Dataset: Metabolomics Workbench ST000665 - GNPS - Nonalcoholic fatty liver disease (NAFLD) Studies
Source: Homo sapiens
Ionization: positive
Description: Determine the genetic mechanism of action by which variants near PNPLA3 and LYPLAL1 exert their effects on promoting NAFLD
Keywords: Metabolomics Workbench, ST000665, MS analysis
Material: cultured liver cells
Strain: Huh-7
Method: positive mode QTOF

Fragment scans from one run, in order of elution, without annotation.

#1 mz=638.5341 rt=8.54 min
```
(265.2536 3%)
(270.2390 3%)
(339.2901 100%)
(603.5330 91%)
(621.5431 10%)
```

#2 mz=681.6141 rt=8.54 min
```
(59.0633 33%)
(60.0657 1%)
(247.2411 1%)
(265.2574 1%)
(266.2602 1%)
(339.2898 4%)
(341.3103 1%)
(367.3218 4%)
(381.3001 11%)
(382.3045 12%)
(409.3335 3%)
(410.3346 4%)
(496.2762 1%)
(548.4777 1%)
(552.3209 1%)
(552.3340 1%)
(576.5064 6%)
(604.5355 5%)
(604.6034 1%)
(605.6123 2%)
(608.3942 1%)
(623.6095 1%)
(631.5671 6%)
(646.5449 1%)
(646.5726 2%)
(664.4558 5%)
(664.5771 3%)
(681.6088 100%)
```

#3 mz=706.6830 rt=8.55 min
```
(59.0636 16%)
(184.0740 10%)
(264.2695 2%)
(339.2933 1%)
(340.2943 1%)
(406.3452 1%)
(407.3378 1%)
(607.6135 2%)
(612.6179 1%)
(630.6205 5%)
(647.5508 1%)
(648.6219 1%)
(671.5917 2%)
(689.5914 2%)
(689.6184 1%)
(704.4070 1%)
(706.6821 100%)
```

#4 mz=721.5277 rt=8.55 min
```
(184.0724 9%)
(236.2395 12%)
(264.2704 16%)
(321.2101 48%)
(323.2233 16%)
(339.2213 8%)
(377.2312 7%)
(377.2460 3%)
(395.2480 4%)
(580.5402 8%)
(586.5904 14%)
(604.6033 100%)
(606.5579 7%)
(622.6125 29%)
(661.5094 82%)
(704.5319 3%)
(719.2743 4%)
```

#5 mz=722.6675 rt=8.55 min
```
(83.0866 3%)
(100.1135 42%)
(184.0728 1%)
(236.2399 2%)
(264.2696 1%)
(265.2744 1%)
(321.2108 3%)
(322.2148 3%)
(323.2232 1%)
(324.2269 1%)
(377.2333 1%)
(587.5927 2%)
(604.6033 3%)
(605.6028 15%)
(623.6176 5%)
(662.5064 11%)
(722.6628 100%)
```

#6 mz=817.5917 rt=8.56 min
```
(116.9686 2%)
(125.0001 3%)
(184.0742 100%)
(185.0773 24%)
(186.0783 9%)
(195.0367 45%)
(676.6279 3%)
(799.6945 5%)
(815.0800 4%)
(817.5904 7%)
```

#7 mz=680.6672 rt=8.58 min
```
(59.0628 16%)
(264.2688 2%)
(265.2737 2%)
(303.2699 2%)
(341.3091 4%)
(342.3087 7%)
(343.3144 4%)
(356.3253 3%)
(377.3087 2%)
(378.3073 4%)
(379.3130 3%)
(381.2995 38%)
(395.3176 2%)
(407.3166 2%)
(409.3303 32%)
(495.2517 2%)
(495.2711 2%)
(551.3299 3%)
(575.5032 20%)
(589.5181 1%)
(603.5349 7%)
(604.6091 5%)
(607.3871 6%)
(645.5734 14%)
(662.6357 2%)
(663.4526 15%)
(663.5778 14%)
(680.6652 100%)
```

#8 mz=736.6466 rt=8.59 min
```
(59.0634 2%)
(88.0769 23%)
(100.1146 6%)
(114.0926 1%)
(184.0739 21%)
(185.0797 7%)
(186.0779 5%)
(262.2544 3%)
(263.2540 2%)
(264.2689 4%)
(336.1911 6%)
(339.2821 2%)
(431.2888 2%)
(613.6064 4%)
(619.6107 3%)
(630.6227 5%)
(631.6232 28%)
(634.6331 1%)
(636.6400 3%)
(637.5982 3%)
(637.6285 3%)
(649.6149 2%)
(649.6319 7%)
(676.4724 8%)
(676.5032 2%)
(701.5771 3%)
(719.6075 3%)
(736.6420 100%)
```

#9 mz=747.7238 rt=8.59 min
```
(184.0727 11%)
(262.2532 15%)
(264.2694 8%)
(280.2629 2%)
(321.2110 5%)
(349.2418 7%)
(600.6091 3%)
(606.5502 13%)
(612.6060 8%)
(630.6163 100%)
(648.6282 27%)
(687.5212 14%)
```

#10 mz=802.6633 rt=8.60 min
```
(184.0737 22%)
(425.3982 2%)
(661.6115 61%)
(802.6603 100%)
```

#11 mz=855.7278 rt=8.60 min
```
(184.0731 33%)
(195.0350 5%)
(425.3984 2%)
(426.4029 4%)
(427.4066 3%)
(661.6115 6%)
(712.6306 11%)
(712.6563 4%)
(713.6377 14%)
(714.6369 100%)
(796.6115 3%)
(837.6874 2%)
```

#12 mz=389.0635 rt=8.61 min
```
(116.9688 30%)
(134.9783 5%)
(195.0371 100%)
(371.0558 18%)
(389.0690 5%)
```

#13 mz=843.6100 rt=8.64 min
```
(116.9684 6%)
(184.0733 53%)
(185.0765 4%)
(195.0365 100%)
(196.0390 9%)
(631.6202 3%)
(702.6442 2%)
(785.5928 2%)
```

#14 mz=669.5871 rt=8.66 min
```
(59.0625 4%)
(262.2529 5%)
(282.2811 3%)
(283.2867 2%)
(339.2879 4%)
(340.2923 12%)
(341.2967 12%)
(342.3040 10%)
(343.3097 5%)
(366.3078 3%)
(367.3161 6%)
(368.3255 9%)
(369.3264 12%)
(370.3233 12%)
(395.3133 3%)
(396.3193 6%)
(398.3373 3%)
(424.3512 2%)
(550.4921 5%)
(578.5170 3%)
(606.6194 3%)
(624.6257 6%)
(632.5675 6%)
(633.5735 7%)
(633.6392 4%)
(634.5739 100%)
(651.6458 33%)
(652.5759 6%)
```

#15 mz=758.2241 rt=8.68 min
```
(147.0648 1%)
(184.0741 40%)
(207.0328 1%)
(221.0843 4%)
(266.9945 2%)
(281.0511 16%)
(295.0987 1%)
(299.0646 1%)
(326.9687 2%)
(341.0175 8%)
(355.0727 7%)
(369.1250 1%)
(415.0385 7%)
(429.0867 9%)
(503.1062 12%)
(575.5042 1%)
(581.5509 1%)
(755.7907 1%)
(758.2218 100%)
```

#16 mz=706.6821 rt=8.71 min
```
(59.0629 15%)
(184.0724 10%)
(262.2523 2%)
(367.3347 1%)
(385.3464 2%)
(407.3153 2%)
(409.3308 3%)
(435.3428 2%)
(437.3611 1%)
(463.3847 1%)
(547.4694 1%)
(575.5031 1%)
(600.5927 1%)
(601.5179 2%)
(607.6144 2%)
(612.5848 1%)
(630.6142 6%)
(648.6266 1%)
(671.5914 1%)
(689.5675 1%)
(689.6030 1%)
(706.6802 100%)
```

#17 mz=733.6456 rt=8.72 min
```
(59.0623 16%)
(184.0728 100%)
(185.0764 14%)
(592.5363 5%)
(634.6408 6%)
(698.6037 13%)
(716.5842 2%)
(731.2219 3%)
(733.6380 63%)
```

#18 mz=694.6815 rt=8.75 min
```
(59.0633 21%)
(250.2544 1%)
(264.2686 1%)
(265.2533 1%)
(339.2892 1%)
(340.2930 2%)
(341.3037 3%)
(342.3079 3%)
(343.3156 2%)
(391.3182 1%)
(392.3232 2%)
(393.3275 3%)
(394.3372 1%)
(395.3150 27%)
(409.3312 1%)
(423.3511 7%)
(575.5060 5%)
(579.5319 22%)
(589.5233 1%)
(603.5350 9%)
(618.6167 6%)
(631.6217 2%)
(636.6317 2%)
(659.5887 18%)
(676.6568 2%)
(677.5972 8%)
(692.4557 1%)
(694.6776 100%)
```

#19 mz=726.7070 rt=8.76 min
```
(59.0635 13%)
(88.0771 4%)
(159.1154 3%)
(353.2916 3%)
(408.3649 5%)
(409.3663 3%)
(426.3784 3%)
(453.3557 3%)
(467.4079 6%)
(543.4916 4%)
(543.5190 6%)
(551.5106 3%)
(579.5275 3%)
(585.5022 4%)
(607.5641 4%)
(621.6276 11%)
(626.6238 3%)
(644.5277 9%)
(644.6041 9%)
(649.5767 6%)
(658.6099 3%)
(660.5599 3%)
(667.4188 4%)
(667.4812 20%)
(685.4323 4%)
(691.6011 4%)
(691.6545 3%)
(726.7010 100%)
```

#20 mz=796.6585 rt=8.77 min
```
(184.0738 9%)
(423.3654 2%)
(439.3123 1%)
(496.4136 1%)
(497.3835 3%)
(507.4379 1%)
(509.4640 2%)
(521.4557 31%)
(523.3961 4%)
(523.4229 2%)
(523.4780 2%)
(525.4137 5%)
(535.4710 2%)
(549.4694 2%)
(551.4343 8%)
(551.4952 2%)
(553.4510 3%)
(577.5164 3%)
(579.4626 4%)
(613.5148 2%)
(655.5667 10%)
(736.5636 4%)
(736.6033 5%)
(737.5103 6%)
(737.5666 4%)
(745.5091 2%)
(779.6391 4%)
(796.6584 100%)
```

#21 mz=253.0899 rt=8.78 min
```
(59.0632 41%)
(88.9376 3%)
(114.9517 3%)
(116.9686 76%)
(134.9788 6%)
(152.9892 3%)
(195.0368 100%)
(253.0919 9%)
```

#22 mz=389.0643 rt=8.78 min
```
(116.9682 30%)
(134.9789 4%)
(195.0365 100%)
(371.0561 18%)
(389.0648 6%)
```

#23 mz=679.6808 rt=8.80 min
```
(59.0632 10%)
(184.0739 1%)
(189.1721 1%)
(217.2025 1%)
(285.2562 1%)
(292.2981 2%)
(293.3041 2%)
(355.3749 1%)
(369.3070 1%)
(407.3706 1%)
(425.3801 2%)
(564.5086 2%)
(621.6257 6%)
(645.5809 1%)
(658.5966 1%)
(658.6198 1%)
(661.6605 6%)
(661.6891 2%)
(662.5785 1%)
(662.6522 1%)
(677.4607 1%)
(679.6791 100%)
```

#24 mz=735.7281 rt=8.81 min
```
(59.0629 4%)
(184.0729 44%)
(185.0755 5%)
(250.2534 13%)
(264.2688 9%)
(268.2628 2%)
(282.2745 2%)
(600.6063 7%)
(618.6165 100%)
(630.6179 5%)
(636.6271 21%)
(735.7314 20%)
```

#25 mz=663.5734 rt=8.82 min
```
(262.2528 9%)
(263.2570 6%)
(264.2669 6%)
(265.2698 4%)
(276.2689 6%)
(277.2722 5%)
(607.3906 2%)
(615.6274 2%)
(627.6235 10%)
(645.6346 100%)
```

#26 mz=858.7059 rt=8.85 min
```
(184.0737 10%)
(195.0361 3%)
(231.1739 1%)
(339.2889 1%)
(535.4324 2%)
(541.4313 1%)
(545.4478 1%)
(547.4692 3%)
(559.4285 1%)
(561.4545 1%)
(569.4581 1%)
(573.4829 2%)
(575.5004 13%)
(587.4690 2%)
(589.4821 1%)
(599.5004 1%)
(601.5227 1%)
(678.6744 2%)
(696.6868 4%)
(717.6564 1%)
(763.4940 1%)
(763.5171 1%)
(800.6453 1%)
(823.6772 16%)
(840.6985 1%)
(841.6951 1%)
(855.9381 1%)
(858.6983 100%)
```

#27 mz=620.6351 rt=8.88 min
```
(251.2564 1%)
(252.2672 3%)
(266.2844 22%)
(284.2974 3%)
(354.3729 8%)
(368.3892 1%)
(555.2637 1%)
(578.6618 1%)
(602.6180 37%)
(620.6338 100%)
```

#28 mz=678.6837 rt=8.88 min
```
(59.0626 10%)
(184.0732 3%)
(264.2678 3%)
(265.2707 3%)
(278.2859 2%)
(279.2863 4%)
(280.2953 4%)
(282.3042 3%)
(292.2985 14%)
(293.3052 17%)
(294.3036 7%)
(310.3112 2%)
(311.3158 5%)
(383.3333 5%)
(563.4756 3%)
(580.5353 3%)
(630.6377 3%)
(630.6643 3%)
(642.6499 12%)
(643.5684 3%)
(660.6570 100%)
(660.7139 2%)
(661.5867 4%)
(678.6832 92%)
```

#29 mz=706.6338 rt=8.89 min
```
(184.0738 39%)
(311.2651 4%)
(325.2735 4%)
(327.2875 5%)
(337.2686 3%)
(339.2877 13%)
(341.3119 5%)
(345.3157 3%)
(351.2915 4%)
(353.3035 6%)
(365.3026 3%)
(381.3345 3%)
(391.3201 5%)
(393.3333 5%)
(395.3482 5%)
(405.3338 4%)
(407.3506 16%)
(409.3643 11%)
(419.3496 3%)
(421.3651 4%)
(435.3834 3%)
(547.4769 5%)
(575.5024 6%)
(647.5569 10%)
(671.5934 100%)
(688.6552 6%)
(689.6097 25%)
(706.6297 90%)
```

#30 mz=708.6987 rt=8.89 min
```
(59.0629 17%)
(135.1172 1%)
(184.0757 1%)
(264.2678 2%)
(381.3007 1%)
(409.3303 9%)
(423.3569 1%)
(437.3623 12%)
(463.3793 2%)
(465.3918 5%)
(491.4083 3%)
(493.4162 2%)
(519.4386 3%)
(521.4537 3%)
(547.4734 3%)
(575.4996 6%)
(589.5120 1%)
(603.5263 2%)
(609.6442 1%)
(621.6359 1%)
(632.6271 6%)
(650.6348 1%)
(673.5964 5%)
(690.6650 1%)
(691.5970 4%)
(706.4380 1%)
(706.4691 1%)
(708.6935 100%)
```

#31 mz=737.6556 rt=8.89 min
```
(59.0627 8%)
(184.0702 1%)
(264.2680 10%)
(278.2825 2%)
(282.2689 2%)
(292.3042 2%)
(579.5314 2%)
(602.6185 2%)
(614.6297 5%)
(620.6239 6%)
(620.6687 2%)
(632.6285 42%)
(638.6398 13%)
(650.6425 15%)
(702.5862 2%)
(720.5773 1%)
(720.6805 1%)
(737.6530 100%)
```

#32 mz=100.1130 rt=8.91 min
```
(53.0419 4%)
(55.0571 100%)
(83.0872 70%)
(100.1137 50%)
```

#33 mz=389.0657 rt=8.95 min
```
(116.9684 30%)
(134.9789 5%)
(195.0363 100%)
(371.0544 18%)
(389.0639 6%)
```

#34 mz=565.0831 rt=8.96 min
```
(116.9680 3%)
(195.0361 27%)
(268.9509 3%)
(310.9961 4%)
(329.0057 12%)
(353.0409 3%)
(371.0551 100%)
(565.0814 9%)
```

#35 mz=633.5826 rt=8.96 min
```
(252.2676 11%)
(253.2716 6%)
(264.2689 100%)
(265.2723 76%)
(282.2790 17%)
(283.2814 13%)
(368.3864 3%)
(369.3914 4%)
(603.6238 9%)
(615.6258 39%)
```

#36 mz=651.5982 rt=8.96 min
```
(252.2689 9%)
(253.2723 6%)
(264.2686 50%)
(265.2721 44%)
(282.2794 13%)
(283.2832 11%)
(368.3876 2%)
(369.3924 3%)
(603.6254 10%)
(615.6257 34%)
(631.6051 3%)
(632.6318 5%)
(633.6334 100%)
```

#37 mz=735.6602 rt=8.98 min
```
(59.0626 31%)
(124.9994 3%)
(184.0729 77%)
(185.0744 10%)
(435.3447 2%)
(437.3632 2%)
(438.3646 4%)
(463.3782 10%)
(464.3803 11%)
(491.4073 3%)
(491.4293 2%)
(492.4071 10%)
(519.4324 2%)
(520.4506 8%)
(547.4723 7%)
(548.4769 9%)
(548.5189 2%)
(618.6362 4%)
(634.6420 3%)
(635.6418 2%)
(636.6517 7%)
(700.6211 4%)
(718.6179 5%)
(718.6417 2%)
(733.2786 3%)
(735.6598 100%)
```

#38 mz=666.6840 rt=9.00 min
```
(59.0624 13%)
(252.2769 2%)
(264.2668 2%)
(265.2622 3%)
(279.2885 5%)
(311.2890 2%)
(339.2891 27%)
(340.3023 5%)
(341.3028 2%)
(365.3080 2%)
(367.3219 24%)
(368.8334 1%)
(369.3386 1%)
(381.3216 1%)
(384.3813 2%)
(551.4819 2%)
(551.5089 4%)
(551.5236 2%)
(607.5482 3%)
(608.6299 3%)
(631.5643 62%)
(648.6129 4%)
(648.6523 26%)
(649.5848 15%)
(649.6301 2%)
(657.9113 4%)
(664.5551 1%)
(666.6799 100%)
```

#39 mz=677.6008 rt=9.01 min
```
(264.2697 6%)
(265.2732 5%)
(290.2861 9%)
(291.2897 7%)
(292.2993 6%)
(293.3031 5%)
(629.6454 2%)
(641.6442 10%)
(659.6531 100%)
(672.6283 4%)
(677.6048 13%)
```

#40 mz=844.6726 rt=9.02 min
```
(116.9678 6%)
(184.0739 65%)
(185.0764 7%)
(195.0368 100%)
(632.6311 5%)
(703.6535 3%)
(786.5972 7%)
(826.7313 3%)
```

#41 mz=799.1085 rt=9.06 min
```
(184.0735 2%)
(217.0182 64%)
(393.0338 3%)
(411.0466 100%)
(523.4719 6%)
(553.4504 2%)
(587.0603 3%)
(605.0749 31%)
(799.1028 16%)
```

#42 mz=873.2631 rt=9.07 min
```
(59.0627 8%)
(116.9710 1%)
(184.0728 13%)
(185.0760 1%)
(195.0360 10%)
(549.4617 1%)
(563.4727 1%)
(573.4608 2%)
(574.4772 1%)
(575.4626 1%)
(575.5159 1%)
(588.4855 1%)
(589.5154 1%)
(590.5175 1%)
(601.4897 2%)
(810.5129 1%)
(813.5969 1%)
(814.6203 1%)
(814.6814 1%)
(815.6774 2%)
(815.7193 1%)
(838.6885 1%)
(838.7247 1%)
(839.7007 1%)
(855.7013 1%)
(856.7044 1%)
(870.4504 1%)
(873.2679 100%)
```

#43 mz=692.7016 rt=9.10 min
```
(59.0627 16%)
(184.0727 1%)
(278.2816 1%)
(279.2935 1%)
(284.3073 1%)
(310.3106 1%)
(339.2879 1%)
(369.3370 1%)
(383.3317 1%)
(383.3632 1%)
(425.3997 1%)
(577.5181 13%)
(593.5950 4%)
(616.6452 1%)
(634.6501 2%)
(647.4659 1%)
(656.6644 1%)
(657.5789 2%)
(674.6746 6%)
(675.6187 1%)
(692.7007 100%)
```

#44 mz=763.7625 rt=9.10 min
```
(59.0631 11%)
(184.0730 16%)
(185.0768 4%)
(264.2672 3%)
(266.2829 2%)
(278.2832 18%)
(292.2971 2%)
(296.2990 3%)
(578.5301 2%)
(628.6330 6%)
(646.6474 100%)
(658.6432 4%)
(664.6597 30%)
(746.6992 3%)
(763.7618 15%)
```

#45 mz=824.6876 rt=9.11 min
```
(184.0735 10%)
(439.3057 1%)
(441.3184 1%)
(521.4599 1%)
(523.3959 1%)
(523.4619 1%)
(525.4167 4%)
(535.4693 2%)
(537.4872 3%)
(547.4676 1%)
(549.4868 31%)
(550.4768 1%)
(551.4313 6%)
(551.4838 3%)
(553.4436 4%)
(563.4947 2%)
(565.4902 2%)
(579.4636 5%)
(605.5503 1%)
(677.5346 1%)
(683.5939 1%)
(765.5652 1%)
(765.6003 1%)
(789.6860 1%)
(807.6655 2%)
(807.6994 1%)
(822.0493 1%)
(824.6893 100%)
```

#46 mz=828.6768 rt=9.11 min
```
(116.9687 1%)
(184.0735 12%)
(185.0756 1%)
(195.0360 13%)
(634.6509 1%)
(687.6016 1%)
(687.6338 1%)
(769.5897 1%)
(826.0756 1%)
(828.6821 100%)
```

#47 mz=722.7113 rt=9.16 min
```
(59.0631 10%)
(245.1910 2%)
(265.2539 2%)
(395.3167 3%)
(423.3506 77%)
(425.3735 2%)
(437.3623 2%)
(451.3791 10%)
(477.3942 2%)
(479.4095 4%)
(493.4315 2%)
(494.4898 2%)
(504.5181 2%)
(507.4428 3%)
(521.4559 2%)
(522.5228 18%)
(535.4708 3%)
(540.5361 6%)
(549.4849 2%)
(575.5034 3%)
(603.5334 32%)
(623.6558 4%)
(631.5650 2%)
(646.6483 3%)
(687.6154 11%)
(704.6895 6%)
(705.6178 7%)
(722.7045 100%)
```

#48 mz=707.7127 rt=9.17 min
```
(59.0626 8%)
(135.1241 1%)
(149.1365 1%)
(175.1442 1%)
(184.0737 23%)
(185.0757 5%)
(252.2705 1%)
(310.3183 1%)
(339.1891 1%)
(339.2947 2%)
(369.3511 7%)
(370.3556 6%)
(383.3294 4%)
(384.3336 3%)
(396.2602 2%)
(398.3721 2%)
(407.3536 2%)
(592.5519 3%)
(630.5408 1%)
(649.6672 4%)
(672.6035 6%)
(689.6265 2%)
(689.6777 1%)
(689.7025 2%)
(690.5734 4%)
(690.6017 4%)
(705.2939 2%)
(707.7138 100%)
```

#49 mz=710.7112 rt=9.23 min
```
(59.0637 2%)
(155.1415 2%)
(211.2076 2%)
(237.2210 3%)
(265.2547 4%)
(285.2431 2%)
(369.3557 2%)
(387.3633 9%)
(409.3380 4%)
(410.3743 3%)
(411.3454 65%)
(425.3663 2%)
(437.3618 83%)
(439.3786 87%)
(465.3947 95%)
(467.4100 41%)
(479.4180 2%)
(493.4240 100%)
(495.4413 25%)
(521.4569 71%)
(523.4728 19%)
(549.4874 60%)
(563.4974 3%)
(577.5181 41%)
(591.5391 3%)
(675.6200 19%)
(693.6087 11%)
(708.3491 5%)
```

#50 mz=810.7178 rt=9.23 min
```
(146.9803 2%)
(184.0739 31%)
(313.2750 2%)
(465.3941 25%)
(467.4041 2%)
(495.4385 5%)
(509.4214 7%)
(511.3928 3%)
(523.4710 38%)
(537.4499 100%)
(545.4673 2%)
(547.4622 3%)
(551.5010 37%)
(565.4763 66%)
(595.4681 2%)
(605.5525 7%)
(627.5301 12%)
(627.5529 4%)
(750.6342 4%)
(751.5242 20%)
(792.7062 4%)
(793.6422 2%)
(793.6767 3%)
(793.7059 4%)
```

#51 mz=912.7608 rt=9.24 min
```
(311.2551 1%)
(339.2914 2%)
(549.4875 5%)
(563.4676 2%)
(566.4800 1%)
(573.4833 2%)
(575.5027 10%)
(577.5196 1%)
(589.4764 5%)
(591.4963 6%)
(595.4665 3%)
(597.4869 2%)
(599.5071 4%)
(601.5243 4%)
(603.5437 2%)
(613.4860 6%)
(615.4954 3%)
(617.5192 3%)
(623.5034 3%)
(625.5195 5%)
(627.5375 3%)
(629.5493 3%)
(639.4965 2%)
(641.5094 4%)
(877.7177 27%)
(894.7121 2%)
(895.7339 8%)
(912.7557 100%)
```
